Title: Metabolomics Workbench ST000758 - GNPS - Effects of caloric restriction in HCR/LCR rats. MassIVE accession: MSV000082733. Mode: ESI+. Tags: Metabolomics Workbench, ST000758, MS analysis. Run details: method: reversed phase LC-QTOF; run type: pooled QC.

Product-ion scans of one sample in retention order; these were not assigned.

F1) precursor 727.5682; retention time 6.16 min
strong (>30%): 727.5676
medium (5-30%): 682.4885 668.4944 544.5058
weak (<5%): 692.5172 682.4535 383.3257 370.3588 337.1361

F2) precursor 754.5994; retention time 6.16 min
strong (>30%): 695.4610 571.4741 369.3499 367.3366
medium (5-30%): 737.5663 719.5489 701.5681 701.5388 549.4946 384.3334 351.2160 333.2074 184.0761 146.9803
weak (<5%): 383.3340 371.3758

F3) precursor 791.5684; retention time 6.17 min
strong (>30%): 733.5539 370.3510
medium (5-30%): 789.0266 783.5634 758.5825 732.5508 723.5809 423.1987 405.3967 404.3919 401.2131 401.1929 383.3202 369.3556 369.3384 184.0732
weak (<5%): 758.5548 405.3783

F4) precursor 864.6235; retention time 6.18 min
strong (>30%): 806.5688
medium (5-30%): 864.6235 184.0736

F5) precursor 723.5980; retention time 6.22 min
strong (>30%): 723.5943
medium (5-30%): 664.5245 540.5311
weak (<5%): 721.2696 705.5558 646.5092 534.5154 516.5231 516.5066 510.5241 294.2758 184.0735

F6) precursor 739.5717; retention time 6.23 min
strong (>30%): 739.5701
medium (5-30%): 680.4957 556.5051

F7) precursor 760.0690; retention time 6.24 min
strong (>30%): 184.0737
medium (5-30%): 185.0767
weak (<5%): 125.0005 86.0975

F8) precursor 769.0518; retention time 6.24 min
strong (>30%): 769.0549 760.5754 759.5735 758.5720
medium (5-30%): 762.5789 761.5764 640.9277 580.5421 579.5362 526.3306 516.5069 478.3308 369.3523 185.0750 184.0740
weak (<5%): 761.6171 758.6541 670.4557

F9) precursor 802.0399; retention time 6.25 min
strong (>30%): 802.0440
medium (5-30%): 526.3354 478.3301
weak (<5%): 783.5696 782.5901 761.4362 758.5491 741.5883 688.2648 673.9272 673.4177 649.9227 649.4185 637.9191 599.5118 527.3409 479.3338 184.0721

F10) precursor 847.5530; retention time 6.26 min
strong (>30%): 760.5757 759.5790
medium (5-30%): 847.5637 799.5302 799.5070 799.4817 758.5724 743.4660 219.1736 217.1568 185.0740
weak (<5%): 796.9380 687.3865 581.3352 564.3474 193.1224 184.0813 184.0713

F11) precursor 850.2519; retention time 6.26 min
strong (>30%): 850.2505 355.0698
medium (5-30%): 815.2197 503.1104 445.1201 429.0915 371.1034 341.0175 281.0506
weak (<5%): 802.0447 577.1183 519.1391 389.1206 359.0301 299.0606 297.0816 266.9981 223.0642

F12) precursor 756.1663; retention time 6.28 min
strong (>30%): 367.3354 184.0728
medium (5-30%): 737.5897 572.4781 371.3620 370.3541 369.3558
weak (<5%): 736.6069 368.3423 351.2158

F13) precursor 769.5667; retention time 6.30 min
strong (>30%): 758.5709 580.5392
medium (5-30%): 769.5707 752.5534 721.4792 579.5353 184.0743
weak (<5%): 762.5821 761.5761 760.5767 759.5744 597.4861 575.5049 502.3283 478.3318

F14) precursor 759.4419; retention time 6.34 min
strong (>30%): 185.0770 184.0740
medium (5-30%): 757.1327
weak (<5%): 497.3432 125.0003 86.0978

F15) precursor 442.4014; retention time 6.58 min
strong (>30%): 442.4055 382.3474
medium (5-30%): 425.3970 365.3208 247.2398
weak (<5%): 383.3448 346.2196 262.8098 231.2082 199.1469 143.0933 88.0756 83.0876

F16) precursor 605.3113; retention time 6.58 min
strong (>30%): 605.3141
medium (5-30%): 575.3036 370.3594 369.3551 117.0131
weak (<5%): 575.3443 431.1126 369.3795 347.1797 237.0867 161.1373 135.1207 133.0997

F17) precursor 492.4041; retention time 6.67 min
strong (>30%): 492.4014 475.2987 419.2360 363.1714 102.1280
medium (5-30%): 419.2161 307.1110 251.0471
weak (<5%): 475.1997 307.0938 163.1283 88.1182 88.1102 60.0847

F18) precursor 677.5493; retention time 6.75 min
strong (>30%): 677.5463 383.3305
weak (<5%): 617.1844 617.1521

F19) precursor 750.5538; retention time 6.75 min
strong (>30%): 609.5223 369.3538
medium (5-30%): 733.5689 733.5456 732.5566 715.4965 697.5442 390.2815 387.2914 383.3429 382.2278 365.1960 364.2641 361.2675 329.1707 279.2777 184.0735 163.0731

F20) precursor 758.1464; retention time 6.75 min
strong (>30%): 184.0725
medium (5-30%): 756.1490 370.3569 369.3508
weak (<5%): 756.5624 698.4951 574.4851 504.3482 371.3676 370.3446 369.3641 125.0042

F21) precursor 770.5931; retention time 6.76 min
strong (>30%): 770.6003
medium (5-30%): 762.5909 761.5957 760.5834 369.3527 184.0737
weak (<5%): 768.1110 763.5961 758.5666 753.5616 717.5354 385.2198 370.3550 367.2002 349.2064 259.2407 185.0764 161.1303

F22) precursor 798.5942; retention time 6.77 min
strong (>30%): 798.5979
medium (5-30%): 739.4674 391.2847 184.0733
weak (<5%): 796.0384 600.5167 369.3493 279.1611 167.0337 162.9548 149.0244 113.1326

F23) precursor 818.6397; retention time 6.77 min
strong (>30%): 760.5850
medium (5-30%): 184.0735

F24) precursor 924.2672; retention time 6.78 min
strong (>30%): 924.2705
medium (5-30%): 889.2337 445.1226 429.0894 371.1031 355.0697 341.0189
weak (<5%): 651.1516 519.1426 503.1105 415.0371 359.0317 299.0625 297.0834 281.0524 266.9978 223.0639 221.0846

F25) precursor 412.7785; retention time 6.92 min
strong (>30%): 412.7826 319.1936
medium (5-30%): 337.2090 323.2283 124.9980
weak (<5%): 347.2203 338.2129 163.0129

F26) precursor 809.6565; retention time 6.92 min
strong (>30%): 786.5964 750.5099 626.5195 184.0732
medium (5-30%): 787.6040 773.5076 749.5040 649.5214 625.5166 604.5415 146.9821
weak (<5%): 788.6021 603.5293

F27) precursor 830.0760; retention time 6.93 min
strong (>30%): 830.0787
medium (5-30%): 687.9369 628.5378 527.3306 526.3250
weak (<5%): 825.5623 810.5880 789.4708 687.4417 677.9600 627.5364 507.3771 506.3790 506.3556 369.3481 184.0717 135.1229 86.0989

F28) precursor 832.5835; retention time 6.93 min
strong (>30%): 832.5792
medium (5-30%): 773.5029 649.5118
weak (<5%): 811.6002 810.5923 627.5327 184.0733 146.9806

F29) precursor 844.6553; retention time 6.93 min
strong (>30%): 786.5991
medium (5-30%): 844.6526 184.0735

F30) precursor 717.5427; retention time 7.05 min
strong (>30%): 717.5500 383.3322
medium (5-30%): 369.3509
weak (<5%): 699.5765 699.5398 370.3565 367.3325 365.3250 349.2043 335.2177 333.2092 331.1925 257.2274 184.0732

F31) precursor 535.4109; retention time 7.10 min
strong (>30%): 535.4124
medium (5-30%): 265.2723 264.2693 167.0691
weak (<5%): 533.6948 517.5196 505.5105 505.2777 432.9617 414.9572 369.3566 283.2826 282.2812 265.3017 256.9617 253.2734 252.2699 147.1173

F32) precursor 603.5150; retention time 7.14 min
strong (>30%): 574.5277 398.3863 369.3531 59.0639
medium (5-30%): 161.1355

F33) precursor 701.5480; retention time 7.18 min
strong (>30%): 701.5441
medium (5-30%): 683.5405 528.3359 506.3603 370.3568 369.3538 315.1945
weak (<5%): 643.5142 371.1036 333.2063 219.2120 189.1626 175.1485

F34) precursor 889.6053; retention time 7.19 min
strong (>30%): 889.6102 799.5118 219.1746
medium (5-30%): 743.4557 742.4327 687.3918 686.3923 686.3673 648.3377 581.3524 580.3367 564.3426 525.2823 524.2731 363.1823 362.1735
weak (<5%): 307.1227 163.1125

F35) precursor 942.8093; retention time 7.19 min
strong (>30%): 552.5346 534.5239
medium (5-30%): 264.2704
weak (<5%): 907.7136 907.6754 889.6877 627.4600 516.5099 282.2789

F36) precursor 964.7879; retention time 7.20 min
strong (>30%): 964.7932 574.5183
medium (5-30%): 413.2676
weak (<5%): 860.5956

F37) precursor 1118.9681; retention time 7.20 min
strong (>30%): 1118.9622 574.5182 552.5367 534.5251
medium (5-30%): 1088.7815 843.0928 786.5901 784.5831 567.4404 264.2686
weak (<5%): 843.0485 762.6032 728.5919 608.5280 575.5213 532.8157 369.3443 282.2813

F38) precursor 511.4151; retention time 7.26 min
strong (>30%): 369.3552
medium (5-30%): 137.1296

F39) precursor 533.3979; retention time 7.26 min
strong (>30%): 516.4142
medium (5-30%): 533.3972 330.2183 329.2140 144.0210 143.0158
weak (<5%): 515.4238 514.7704 370.3531 369.3422 348.2259 347.2310 165.0506 162.0283 143.1161 115.0226 89.0067 55.0221

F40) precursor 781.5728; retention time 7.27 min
strong (>30%): 781.5765
medium (5-30%): 762.5992 746.6163 492.3413 184.0739
weak (<5%): 764.5169 722.5472 654.2699 646.4389 580.5529 579.5485 508.3764 507.3671 397.3826 370.3557 369.3486 230.2430 59.0609

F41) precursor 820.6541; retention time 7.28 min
strong (>30%): 762.6013
medium (5-30%): 758.4995 184.0733
weak (<5%): 761.5452 760.5113 715.4575

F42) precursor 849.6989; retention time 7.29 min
strong (>30%): 762.6011
medium (5-30%): 791.6287 790.5577 184.0735
weak (<5%): 818.6185 537.3936 335.2143

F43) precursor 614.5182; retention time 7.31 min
strong (>30%): 369.3515
medium (5-30%): 597.3883 579.3802 563.3380 100.1119
weak (<5%): 579.3612 563.3611 549.3292 415.2764 369.3809 297.0070 295.0296 281.0121 268.9770 267.0008 211.1334 147.1205 123.1140

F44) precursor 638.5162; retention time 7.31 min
strong (>30%): 621.3082 369.3509
medium (5-30%): 565.2448 509.1902 490.4030 371.3531 370.3573 311.2936 283.2629 279.1154
weak (<5%): 621.4821 621.4417 565.2696 453.1144 335.1815 271.2084 243.2079 161.1306

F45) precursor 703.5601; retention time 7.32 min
strong (>30%): 703.5661 369.3498
medium (5-30%): 492.3466 184.0730
weak (<5%): 685.5646 643.3054 493.3460 446.1230 430.0874 400.7772 385.3505 370.3517 335.2234 335.2064 309.2098 243.2068 175.1531 147.1187

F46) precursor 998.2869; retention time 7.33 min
strong (>30%): 998.2873
medium (5-30%): 963.2474 503.1061 445.1190 429.0907 371.0993 355.0722
weak (<5%): 963.5710 963.2814 963.2038 947.2327 573.4938 503.1204 341.0182 297.0816 281.0747 281.0501 221.0876

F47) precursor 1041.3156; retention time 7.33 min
strong (>30%): 1041.3206
medium (5-30%): 59.0626
weak (<5%): 979.6459 739.0302 605.3220 435.0260

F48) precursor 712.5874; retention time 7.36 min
strong (>30%): 369.3531
medium (5-30%): 712.5893 677.5658 677.5412 367.3376 309.2069 291.1927 147.1136
weak (<5%): 682.4258 671.2599 671.2142 659.5353 615.4578 599.5156 369.3928 273.1819 233.2253 161.1311

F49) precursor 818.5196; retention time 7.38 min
strong (>30%): 818.5189 758.5025
medium (5-30%): 783.6238 776.5190 760.5870 759.6042 759.5496 758.6130 715.4573 635.6208 635.5212 603.5397 184.0755
weak (<5%): 801.5087 634.6046 575.5082 521.3883 519.3889

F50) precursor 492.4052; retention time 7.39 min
strong (>30%): 492.4094 475.2966 102.1291
medium (5-30%): 419.2312 363.1694 307.1172 307.1028 251.0483
weak (<5%): 419.2524 269.1492 221.1159 88.1158 60.0849

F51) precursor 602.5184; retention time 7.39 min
strong (>30%): 602.5191 88.1130
medium (5-30%): 369.3505
weak (<5%): 537.2484 212.1528 195.1189 88.0766

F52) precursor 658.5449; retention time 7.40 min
strong (>30%): 658.5438 641.5089 623.4985 339.2869
medium (5-30%): 623.4180 581.3362 369.3530 359.2562 337.2649 310.0415 285.2337
weak (<5%): 641.4741 593.4077 361.2783 329.0624 269.2256 267.2190 247.2423

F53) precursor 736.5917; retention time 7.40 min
strong (>30%): 369.3508
medium (5-30%): 719.5596 701.5472 351.2173 333.2060
weak (<5%): 718.5704 683.5381 370.3524 367.3372 315.1966 297.1898 287.2765 243.2122 233.2281 175.1487 161.1325 147.1182 135.1162

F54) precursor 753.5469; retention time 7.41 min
strong (>30%): 385.2022 370.3530 369.3511
medium (5-30%): 751.1479 741.5425 736.5523 718.5585 718.5415 368.2101 367.1971 349.1990 331.1868 215.1787
weak (<5%): 243.2091 217.1992 175.1509 149.1329 135.1183

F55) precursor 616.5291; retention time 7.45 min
strong (>30%): 616.5220 599.4525 102.1285
medium (5-30%): 599.5074 599.3750 581.3865 565.3411 557.1710 551.3363 543.3920 487.3431 369.3541 310.0535 283.0094 268.9994
weak (<5%): 455.3509 441.3267 88.1138

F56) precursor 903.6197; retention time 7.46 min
strong (>30%): 903.6307 799.5067
medium (5-30%): 850.7012 816.6384 788.6118 743.4521 742.4465 632.3436 581.3435 564.3506 219.1756
weak (<5%): 868.5776 782.5059 686.3880 363.1824 362.1656 346.1803 249.1841

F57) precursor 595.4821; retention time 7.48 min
strong (>30%): 595.4818
medium (5-30%): 535.4203 59.0626
weak (<5%): 593.4899 557.1835 535.4813 370.3583 369.3420 139.0405 88.1126

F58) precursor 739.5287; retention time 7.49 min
strong (>30%): 739.5267 370.3549 369.3511
medium (5-30%): 704.5684 686.5582 318.2139 317.2089
weak (<5%): 722.5765 668.5536 371.1818 368.3407 336.2261 335.2229 299.2014 243.2079 175.1461 161.1312 147.1158

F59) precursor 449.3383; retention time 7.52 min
strong (>30%): 449.3352 59.0628
medium (5-30%): 419.3129
weak (<5%): 284.9925

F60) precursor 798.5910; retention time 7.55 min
strong (>30%): 391.2841
medium (5-30%): 745.6251 369.3551 279.1587 184.0729 167.0305 149.0232
weak (<5%): 781.6321 780.6065 763.6217 763.5964 408.3095 397.3985 397.3802 367.3302 335.2177 261.1492 113.1316

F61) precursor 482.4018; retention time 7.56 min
strong (>30%): 482.4048 465.3815 283.1762
medium (5-30%): 465.4081 283.0568 133.0865 89.0617
weak (<5%): 465.4510 374.9631 335.9321 297.0817 258.0020 239.1447 221.1342 195.1232 180.0856 177.1095 133.1028

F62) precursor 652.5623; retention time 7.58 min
strong (>30%): 652.5670 102.1274
medium (5-30%): 59.0623
weak (<5%): 635.4212 617.6309 579.3448 369.3544 261.1125 101.1150 100.1103

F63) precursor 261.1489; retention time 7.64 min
strong (>30%): 201.0044 158.9969 98.9765
medium (5-30%): 220.0587 201.0990 178.0496 160.0363 159.9943 159.0122 141.0050 140.0015 99.9789 99.0112 71.9542
weak (<5%): 141.0341 121.0612

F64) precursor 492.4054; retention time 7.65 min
strong (>30%): 492.4073 363.1721 102.1286
medium (5-30%): 475.2999 419.2339 307.1095 251.0495
weak (<5%): 363.2051 307.1340 149.0227 121.0263 60.0819

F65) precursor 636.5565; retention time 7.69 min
strong (>30%): 636.5563 601.5170 339.2877 337.2718
medium (5-30%): 619.5264
weak (<5%): 379.2989 369.3439 353.3164 265.2563 263.2361 245.2230 121.0994

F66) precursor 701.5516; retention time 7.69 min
strong (>30%): 701.5511
medium (5-30%): 699.3268 683.5341 383.3289 369.3483 315.1996
weak (<5%): 643.4723 384.3706 383.3627 333.2254 333.1999 297.1861 184.0723 180.1830 161.1299 149.1432 135.1097 59.0694

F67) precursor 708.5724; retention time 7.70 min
strong (>30%): 708.5656 667.2354 663.4520 607.3903 575.5024 435.3115
medium (5-30%): 551.3256 549.5131 495.2746 495.2571 411.3071 369.3578 263.2331
weak (<5%): 575.5358 437.3210 411.3303 409.2975 369.3439

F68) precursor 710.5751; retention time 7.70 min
strong (>30%): 710.5797 369.3512
medium (5-30%): 669.2242 665.4647 609.3857 325.2055 307.1915 189.1610
weak (<5%): 693.5455 693.5351 675.5413 669.4675 549.4725 439.3436 437.3348 289.1812 233.2265 175.1518

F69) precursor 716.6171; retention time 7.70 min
strong (>30%): 369.3521
medium (5-30%): 716.6183
weak (<5%): 681.5807 663.5834 609.2614 581.4877 563.4813 541.4554 371.3549 370.3530 347.1783 295.2234 287.2697 243.2105 233.2244 161.1338 147.1149 135.1179

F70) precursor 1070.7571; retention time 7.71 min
strong (>30%): 663.4525
medium (5-30%): 1070.7554 680.4766 607.3878
weak (<5%): 1010.6116 551.3249 495.2697

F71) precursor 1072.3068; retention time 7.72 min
strong (>30%): 1072.3080
medium (5-30%): 1037.2662 664.4529 445.1224 429.0881 371.1018 355.0696
weak (<5%): 1021.2282 682.4809 681.4780 665.4631 663.4525 577.1246 519.1403 503.1077 359.0283 341.0165 281.0505

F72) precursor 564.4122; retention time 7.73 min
strong (>30%): 547.3948 508.4377 491.4112 361.1921 165.0529
medium (5-30%): 547.4633 435.3506 370.3503 369.3548 273.1946 221.1175 192.9986 174.9864 123.0424 120.9774 105.0016
weak (<5%): 370.3654

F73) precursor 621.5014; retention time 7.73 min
strong (>30%): 426.3241 417.3172 59.0713 59.0641
medium (5-30%): 230.2564

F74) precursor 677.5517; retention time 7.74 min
strong (>30%): 677.5558 383.3307
medium (5-30%): 617.1791 369.3562 59.0640
weak (<5%): 617.4248 369.3796 309.2050 295.2232 233.2252 203.1810 133.1034
